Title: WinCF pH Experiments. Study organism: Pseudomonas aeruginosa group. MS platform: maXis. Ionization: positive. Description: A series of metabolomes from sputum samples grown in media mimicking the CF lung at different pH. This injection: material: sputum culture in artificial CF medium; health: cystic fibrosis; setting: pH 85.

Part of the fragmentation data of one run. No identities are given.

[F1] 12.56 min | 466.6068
strong (>30%): 138.139 159.001 171.175 193.046 227.255 242.307 245.209 256.322 289.110 299.267 349.232 448.373 452.288 461.095

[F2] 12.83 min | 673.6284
strong (>30%): 124.089 166.098 671.607
medium (5-30%): 73.904 164.116 166.131 167.096 216.922 431.144 612.586 613.554 670.602 671.665 671.699

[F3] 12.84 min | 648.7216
strong (>30%): 264.308 282.321
medium (5-30%): 82.102 124.107 138.123 143.098 265.310 283.322 284.342 292.349 303.341 521.665 612.674 646.721

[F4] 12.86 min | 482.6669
strong (>30%): 482.667
medium (5-30%): 109.134 133.140 192.165 215.250 223.156 225.108 248.254 257.182 298.228 311.217 331.369 435.404 464.654

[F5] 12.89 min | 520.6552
strong (>30%): 124.107 210.151 254.318 264.312 282.354 286.351 292.286 385.288 414.312 432.455 475.359 506.751 518.634 520.657

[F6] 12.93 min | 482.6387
strong (>30%): 91.014 125.121 125.157 135.039 140.181 142.184 159.036 177.086 179.126 251.077 284.356 297.183 298.222 439.518

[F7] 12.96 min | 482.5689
strong (>30%): 482.567
medium (5-30%): 111.125 159.002 198.135 226.270 240.288 254.306 256.142 258.302 271.310 435.133 465.557 480.555 480.589

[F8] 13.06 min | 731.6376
strong (>30%): 184.073
medium (5-30%): 124.999 184.108 185.080 198.863 266.256 332.912 339.289 508.575 537.528 609.566 671.632 729.621 731.636

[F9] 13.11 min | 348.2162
strong (>30%): 230.141
medium (5-30%): 97.072 135.120 148.087 151.029 165.113 166.098 166.116 175.033 206.142 231.149 248.150 249.144 260.159

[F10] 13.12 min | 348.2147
strong (>30%): 148.086 230.141
medium (5-30%): 124.083 135.059 150.060 173.110 191.088 206.142 224.019 230.093 231.142 246.131 248.151 288.161

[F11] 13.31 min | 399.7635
strong (>30%): 184.073 256.002 264.265 274.012 370.242 371.267 379.251
medium (5-30%): 135.112 237.989 339.221 370.751 378.757 380.269 388.255

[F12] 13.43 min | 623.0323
strong (>30%): 316.919 415.958 473.548 534.841 540.004 623.040
medium (5-30%): 168.066 285.962 361.977 380.893 478.999 494.675 540.072 606.876
